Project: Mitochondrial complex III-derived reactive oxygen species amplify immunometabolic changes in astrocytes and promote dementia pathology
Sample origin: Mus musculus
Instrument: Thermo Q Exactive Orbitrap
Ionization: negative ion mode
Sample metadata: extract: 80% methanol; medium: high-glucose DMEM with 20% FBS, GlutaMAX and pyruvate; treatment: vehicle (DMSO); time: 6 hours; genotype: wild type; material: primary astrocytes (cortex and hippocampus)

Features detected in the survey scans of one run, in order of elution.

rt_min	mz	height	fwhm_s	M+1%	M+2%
3.45	183.102	9.5e4	42	-	-
3.55	92.928	3.8e4	111	-	-
3.58	159.030	1.2e5	31	-	-
3.60	241.083	1.3e5	28	-	-
3.60	277.059	8.8e4	26	-	-
3.60	301.104	7.5e4	23	-	-
3.64	136.051	4.2e5	12	-	-
3.64	134.072	2.7e5	8	-	-
3.64	173.083	2.0e5	8	-	-
3.64	225.089	1.1e5	5	-	-
3.64	81.046	1.1e5	12	-	-
3.64	165.078	7.5e4	40	-	-
3.64	94.041	7.0e4	12	-	-
3.64	213.089	6.5e4	8	-	-
3.64	210.078	6.4e4	6	-	-
3.64	133.060	5.8e4	12	-	-
3.70	98.949	1.8e5	14	-	-
3.73	149.060	9.4e4	41	-	-
3.73	100.946	5.8e4	14	-	-
3.79	112.922	3.6e4	107	-	-
3.81	188.986	1.4e5	16	-	-
3.88	243.099	4.1e4	23	-	-
3.90	215.105	6.0e4	25	-	-
3.92	145.052	3.7e5	22	-	-
3.92	163.062	3.3e5	22	-	-
3.92	171.067	3.0e5	22	-	-
3.92	157.052	2.4e5	23	-	-
3.92	147.067	2.4e5	23	-	-
3.92	175.062	1.9e5	23	-	-
3.92	162.067	1.8e5	23	-	-
3.92	186.078	1.6e5	22	-	-
3.92	146.072	1.6e5	23	-	-
3.92	189.078	1.5e5	22	-	-
3.92	198.078	1.2e5	22	-	-
3.92	200.094	1.2e5	21	-	-
3.92	225.089	1.2e5	22	-	-
3.92	172.062	1.2e5	23	-	-
3.92	180.078	9.5e4	25	-	-
3.92	212.094	8.8e4	22	-	-
3.92	161.083	8.7e4	22	-	-
3.92	213.089	8.4e4	21	-	-
3.92	174.078	7.5e4	23	-	-
3.92	214.073	7.4e4	17	-	-
3.92	190.073	6.9e4	23	-	-
3.92	228.089	6.1e4	22	-	-
3.92	203.093	6.1e4	26	-	-
3.92	201.089	5.7e4	27	-	-
3.92	188.094	5.3e4	23	-	-
3.92	151.062	5.0e4	40	-	-
3.92	149.083	4.9e4	26	-	-
3.92	226.084	4.5e4	18	-	-
3.92	237.089	4.1e4	25	-	-
3.92	227.105	3.9e4	27	-	-
3.92	213.078	3.8e4	39	-	-
3.99	107.036	3.7e5	21	-	-
3.99	136.051	3.6e5	16	-	-
3.99	121.052	3.4e5	22	-	-
3.99	150.067	2.9e5	27	-	-
3.99	159.067	2.4e5	22	-	-
3.99	160.063	8.1e4	22	-	-
3.99	216.089	8.1e4	22	-	-
3.99	138.031	7.5e4	95	-	-
3.99	204.089	6.6e4	22	-	-
3.99	168.077	5.7e4	22	-	-
3.99	162.078	5.4e4	23	-	-
3.99	217.084	5.0e4	25	-	-
3.99	236.093	4.3e4	35	-	-
4.01	135.067	1.9e5	22	-	-
4.01	192.089	6.0e4	23	-	-
4.01	219.088	5.3e4	22	-	-
4.01	148.063	4.6e4	23	-	-
4.01	218.104	4.1e4	21	-	-
4.01	229.084	3.7e4	19	-	-
4.01	221.104	3.7e4	36	-	-
4.09	136.051	3.5e5	8	-	-
4.09	131.036	1.1e5	12	-	-
4.09	152.083	4.2e4	36	-	-
4.09	214.109	3.7e4	18	-	-
4.09	98.036	3.7e4	47	-	-
4.09	80.025	3.6e4	56	-	-
4.12	205.073	7.9e4	22	-	-
4.12	202.108	7.8e4	34	-	-
4.12	201.078	6.3e4	23	-	-
4.12	191.094	5.7e4	25	-	-
4.18	204.043	1.2e5	18	-	-
4.18	204.970	4.0e4	114	-	-
4.18	206.040	3.9e4	15	-	-
4.20	150.056	1.8e5	21	-	-
4.20	147.012	9.8e4	19	-	-
4.24	206.082	1.7e5	28	-	-
4.24	138.056	6.0e4	32	-	-
4.27	165.055	1.2e5	31	-	-
4.27	131.071	1.2e5	35	-	-
4.31	162.839	8.7e4	24	-	-
4.31	160.842	8.3e4	31	-	-
4.35	217.108	6.9e4	27	-	-
4.37	169.087	1.1e5	24	-	-
4.39	372.062	4.5e4	24	-	-
4.42	447.078	4.0e4	17	-	-
4.44	411.007	1.0e5	22	20	29
4.44	495.060	5.2e4	21	37	-
4.44	173.118	5.0e4	37	-	-
4.44	438.026	4.8e4	22	-	-
4.46	371.059	2.3e5	26	-	-
4.46	375.030	1.9e5	22	24	-
4.46	457.033	8.1e4	23	-	-
4.46	517.042	4.4e4	23	-	-
4.48	729.086	5.6e4	13	-	-
4.48	116.043	4.7e4	23	-	-
4.50	435.051	1.3e5	22	21	-
4.52	172.098	3.9e5	23	10	-
4.52	353.066	5.4e4	17	-	-
4.52	372.156	5.4e4	65	-	-
4.52	391.004	4.4e4	21	-	-
4.52	88.264	4.0e4	18	-	-
4.59	227.067	1.9e5	19	12	-
4.59	263.044	1.1e5	18	-	-
4.61	136.051	2.5e5	16	-	-
4.61	287.088	8.5e4	17	-	-
4.63	265.041	4.1e4	18	-	-
4.72	135.067	1.9e5	21	-	-
4.72	121.041	1.3e5	65	-	-
4.72	215.105	7.6e4	21	-	-
4.72	160.063	7.5e4	25	-	-
4.72	131.036	6.4e4	20	-	-
4.78	173.083	2.1e5	22	-	-
4.78	210.078	7.5e4	22	-	-
4.78	237.089	4.0e4	50	-	-
4.83	192.066	4.5e5	17	9	-
4.85	158.082	2.1e5	20	10	-
4.91	128.018	3.9e4	47	-	-
4.94	107.036	3.9e5	5	-	-
4.94	145.052	3.3e5	5	-	-
4.94	136.051	3.2e5	18	7	-
4.96	217.084	5.5e4	35	-	-
4.96	218.104	5.2e4	39	-	-
4.96	227.105	4.2e4	15	-	-
4.96	257.115	4.1e4	43	-	-
4.96	232.084	4.0e4	17	-	-
4.96	164.057	3.9e4	13	-	-
4.98	155.002	4.4e5	25	-	-
5.02	146.072	1.7e5	18	-	-
5.02	138.031	7.0e4	21	-	-
5.02	174.067	6.6e4	17	-	-
5.02	269.115	4.0e4	9	-	-
5.07	252.100	3.8e4	13	-	-
5.09	121.052	4.1e5	12	-	-
5.09	171.067	2.9e5	13	-	-
5.09	159.067	2.7e5	16	-	-
5.09	147.067	2.5e5	9	-	-
5.09	135.067	2.2e5	13	-	-
5.09	175.062	2.2e5	16	-	-
5.09	162.067	2.0e5	16	-	-
5.09	189.078	1.8e5	9	-	-
5.09	131.036	1.6e5	12	-	-
5.09	186.078	1.6e5	17	-	-
5.09	198.078	1.3e5	17	-	-
5.09	200.094	1.2e5	17	-	-
5.09	216.089	1.2e5	8	-	-
5.09	225.089	1.2e5	8	-	-
5.09	172.063	1.1e5	11	-	-
5.09	205.073	1.0e5	9	-	-
5.09	187.062	1.0e5	9	-	-
5.09	160.063	9.9e4	9	-	-
5.09	190.073	8.7e4	9	-	-
5.09	174.078	8.7e4	11	-	-
5.09	204.089	8.2e4	8	-	-
5.09	161.083	8.2e4	16	-	-
5.09	214.073	8.2e4	9	-	-
5.09	228.089	8.1e4	8	-	-
5.09	215.105	8.1e4	13	-	-
5.09	191.094	7.9e4	9	-	-
5.09	201.078	7.8e4	15	-	-
5.09	212.094	7.7e4	17	-	-
5.09	213.089	7.3e4	9	-	-
5.09	165.078	7.1e4	9	-	-
5.09	168.078	7.0e4	9	-	-
5.09	176.083	7.0e4	13	-	-
5.09	188.093	6.7e4	22	-	-
5.09	151.062	6.6e4	15	-	-
5.09	254.116	6.3e4	13	-	-
5.09	230.104	6.1e4	16	-	-
5.09	192.089	6.0e4	18	-	-
5.09	203.093	5.9e4	17	-	-
5.09	243.099	5.4e4	17	-	-
5.09	207.088	5.2e4	16	-	-
5.09	241.084	5.2e4	41	-	-
5.09	223.073	5.2e4	37	-	-
5.09	255.100	5.0e4	35	-	-
5.09	148.063	5.0e4	33	-	-
5.09	149.083	4.9e4	39	-	-
5.09	239.105	4.8e4	15	-	-
5.09	246.099	4.5e4	11	-	-
5.09	226.073	4.5e4	12	-	-
5.09	218.068	4.3e4	11	-	-
5.09	229.084	4.3e4	12	-	-
5.09	217.073	4.0e4	16	-	-
5.09	165.041	4.0e4	47	-	-
5.09	214.109	4.0e4	42	-	-
5.09	188.083	3.8e4	11	-	-
5.09	258.099	3.6e4	14	-	-
5.15	209.045	2.8e5	15	10	-
5.20	190.054	2.9e5	15	-	-
5.22	249.062	1.1e5	18	-	-
5.29	134.061	4.4e4	16	-	-
5.31	260.054	4.9e4	16	-	-
5.38	155.002	4.3e5	12	3	-
5.38	127.001	2.0e5	308	-	-
5.42	188.035	5.6e4	17	-	-
5.46	174.023	5.0e4	27	-	-
5.49	198.088	3.5e5	16	10	-
5.57	173.083	4.8e5	9	-	-
5.57	133.052	4.6e5	9	-	-
5.57	155.002	4.4e5	9	-	-
5.57	147.067	3.9e5	9	-	-
5.57	131.036	3.8e5	9	-	-
5.57	186.078	3.4e5	9	-	-
5.57	200.094	3.4e5	9	-	-
5.57	225.089	2.9e5	9	-	-
5.57	198.078	2.9e5	9	-	-
5.57	134.072	2.8e5	9	-	-
5.57	202.073	2.6e5	9	-	-
5.57	135.067	2.5e5	9	-	-
5.57	107.025	2.1e5	9	-	-
5.57	172.063	2.0e5	9	-	-
5.57	210.078	1.8e5	10	-	-
5.57	184.062	1.8e5	9	-	-
5.57	212.094	1.6e5	9	-	-
5.57	160.063	1.5e5	9	-	-
5.57	174.078	1.3e5	9	-	-
5.57	215.105	1.2e5	10	-	-
5.57	179.057	1.1e5	10	-	-
5.57	223.073	1.0e5	8	-	-
5.57	108.020	1.0e5	9	-	-
5.57	190.073	1.0e5	9	-	-
5.57	196.062	1.0e5	9	-	-
5.57	254.116	1.0e5	12	-	-
5.57	173.046	1.0e5	10	-	-
5.57	243.099	9.9e4	10	-	-
5.57	201.089	9.8e4	12	-	-
5.57	204.089	9.7e4	9	-	-
5.57	241.084	9.5e4	18	-	-
5.57	255.100	9.2e4	18	-	-
5.57	199.073	8.2e4	9	-	-
5.57	251.105	8.2e4	8	-	-
5.57	227.105	8.2e4	18	-	-
5.57	169.052	7.9e4	9	-	-
5.57	200.057	7.7e4	9	-	-
5.57	151.062	7.5e4	10	-	-
5.57	162.078	7.3e4	10	-	-
5.57	192.089	7.1e4	9	-	-
5.57	155.036	6.4e4	9	-	-
5.57	148.063	6.3e4	15	-	-
5.57	244.084	5.4e4	8	-	-
5.57	185.046	4.9e4	9	-	-
5.57	221.104	4.9e4	23	-	-
5.57	227.068	4.8e4	23	-	-
5.57	178.081	3.8e4	6	-	-
5.57	187.073	3.7e4	14	-	-
5.57	176.057	3.6e4	12	-	-
5.59	234.080	1.9e5	13	-	-
5.59	194.046	4.5e4	18	-	-
5.59	220.084	4.4e4	23	-	-
5.59	201.015	3.7e4	42	-	-
5.64	150.067	4.7e5	9	-	-
5.64	175.062	3.5e5	9	-	-
5.64	162.067	3.1e5	9	-	-
5.64	189.078	2.7e5	9	-	-
5.64	146.072	2.6e5	9	-	-
5.64	144.057	2.6e5	9	-	-
5.64	187.062	1.8e5	9	-	-
5.64	185.083	1.8e5	10	-	-
5.64	121.041	1.7e5	10	-	-
5.64	216.089	1.7e5	8	-	-
5.64	205.073	1.6e5	9	-	-
5.64	158.072	1.5e5	9	-	-
5.64	183.067	1.4e5	9	-	-
5.64	166.062	1.4e5	10	-	-
5.64	201.078	1.4e5	8	-	-
5.64	160.051	1.3e5	9	-	-
5.64	214.073	1.3e5	9	-	-
5.64	228.089	1.3e5	9	-	-
5.64	161.083	1.3e5	9	-	-
5.64	174.067	1.2e5	9	-	-
5.64	191.094	1.2e5	9	-	-
5.64	164.083	1.2e5	9	-	-
5.64	239.105	1.2e5	12	-	-
5.64	203.094	1.2e5	9	-	-
5.64	213.089	1.2e5	9	-	-
5.64	180.078	1.0e5	8	-	-
5.64	193.073	9.9e4	10	-	-
5.64	353.048	9.7e4	12	-	-
5.64	156.057	9.1e4	9	-	-
5.64	176.083	8.6e4	9	-	-
5.64	230.104	8.1e4	17	-	-
5.64	168.078	8.0e4	9	-	-
5.64	211.073	8.0e4	9	-	-
5.64	188.094	7.9e4	9	-	-
5.64	164.046	7.1e4	10	-	-
5.64	207.088	6.9e4	15	-	-
5.64	219.088	6.8e4	9	-	-
5.64	217.084	6.6e4	8	-	-
5.64	165.078	6.1e4	9	-	-
5.64	190.062	6.0e4	28	-	-
5.64	199.062	5.8e4	9	-	-
5.64	152.083	5.8e4	16	-	-
5.64	213.078	5.7e4	8	-	-
5.64	215.093	5.5e4	15	-	-
5.64	147.056	5.5e4	8	-	-
5.64	149.083	5.4e4	23	-	-
5.64	178.073	5.2e4	10	-	-
5.64	217.073	4.8e4	14	-	-
5.64	176.046	4.7e4	9	-	-
5.64	203.057	4.5e4	10	-	-
5.64	281.248	4.5e4	10	-	-
5.64	195.067	4.1e4	10	-	-
5.64	233.104	3.8e4	5	-	-
5.66	232.975	1.5e5	105	-	-
5.74	117.056	4.3e5	18	5	-
5.74	150.067	4.0e5	12	-	-
5.74	145.052	4.0e5	12	-	-
5.74	171.067	3.9e5	12	-	-
5.74	159.067	3.7e5	12	-	-
5.74	157.052	2.8e5	12	-	-
5.74	147.067	2.8e5	14	-	-
5.74	175.062	2.8e5	12	-	-
5.74	173.083	2.6e5	12	-	-
5.74	162.067	2.6e5	12	-	-
5.74	189.078	2.1e5	12	-	-
5.74	202.051	2.1e5	15	9	-
5.74	186.078	1.8e5	12	-	-
5.74	200.094	1.8e5	12	-	-
5.74	198.078	1.6e5	12	-	-
5.74	160.063	1.3e5	12	-	-
5.74	158.072	1.2e5	12	-	-
5.74	225.089	1.2e5	12	-	-
5.74	187.062	1.2e5	12	-	-
5.74	216.089	1.2e5	12	-	-
5.74	164.083	1.0e5	12	-	-
5.74	191.094	1.0e5	12	-	-
5.74	201.078	9.4e4	12	-	-
5.74	212.094	9.4e4	12	-	-
5.74	174.067	9.2e4	12	-	-
5.74	214.073	8.6e4	12	-	-
5.74	228.089	8.4e4	12	-	-
5.74	203.093	8.3e4	12	-	-
5.74	168.078	8.2e4	12	-	-
5.74	176.083	7.9e4	12	-	-
5.74	174.078	7.0e4	12	-	-
5.74	192.089	6.5e4	12	-	-
5.74	223.073	5.9e4	12	-	-
5.74	176.038	5.5e4	21	-	-
5.74	328.151	4.5e4	16	-	-
5.85	136.051	4.4e5	8	-	-
5.85	135.067	2.4e5	12	-	-
5.85	131.036	1.2e5	6	-	-
5.85	161.083	7.7e4	12	-	-
5.85	269.013	7.4e4	105	-	-
5.85	215.105	7.3e4	12	-	-
5.85	94.041	7.2e4	8	-	-
5.85	81.046	6.7e4	12	-	-
5.85	204.089	6.7e4	13	-	-
5.85	213.089	6.5e4	12	-	-
5.85	201.089	6.5e4	12	-	-
5.85	217.084	6.0e4	12	-	-
5.85	98.036	3.9e4	27	-	-
5.85	251.105	3.9e4	8	-	-
5.87	195.114	7.1e4	13	-	-
5.87	258.984	6.9e4	111	-	-
5.87	201.016	4.7e4	27	-	-
5.89	340.987	4.1e4	52	-	-
6.00	133.992	5.6e4	16	-	-
6.00	281.036	4.5e4	12	-	-
6.00	244.065	4.3e4	18	-	-
6.05	155.002	4.8e5	25	-	-
6.09	243.062	4.0e5	14	-	-
6.09	116.972	2.2e5	45	-	-
6.09	279.039	1.3e5	12	-	-
6.09	306.058	7.5e4	14	-	-
6.09	303.083	6.4e4	14	-	-
6.09	246.981	5.7e4	35	-	-
6.09	286.003	3.7e4	79	-	-
6.11	155.002	4.8e5	8	-	-
6.11	177.022	1.8e5	14	-	-
6.13	238.989	5.0e4	107	-	-
6.15	201.016	6.1e4	31	-	-
6.18	245.078	1.9e5	14	12	-
6.18	181.009	1.5e5	256	-	-
6.18	225.098	1.2e5	14	-	-
6.18	305.099	6.8e4	14	-	-
6.18	281.054	5.2e4	13	-	-
6.18	212.002	4.8e4	14	-	-
6.18	367.028	4.4e4	48	-	-
6.20	161.082	2.7e5	13	7	-
6.20	165.077	2.4e5	14	-	-
6.20	143.991	1.2e5	45	-	-
6.20	514.672	1.0e5	25	47	-
6.20	144.103	7.7e4	14	-	-
6.20	195.088	6.8e4	19	-	-
6.20	383.029	6.6e4	44	-	-
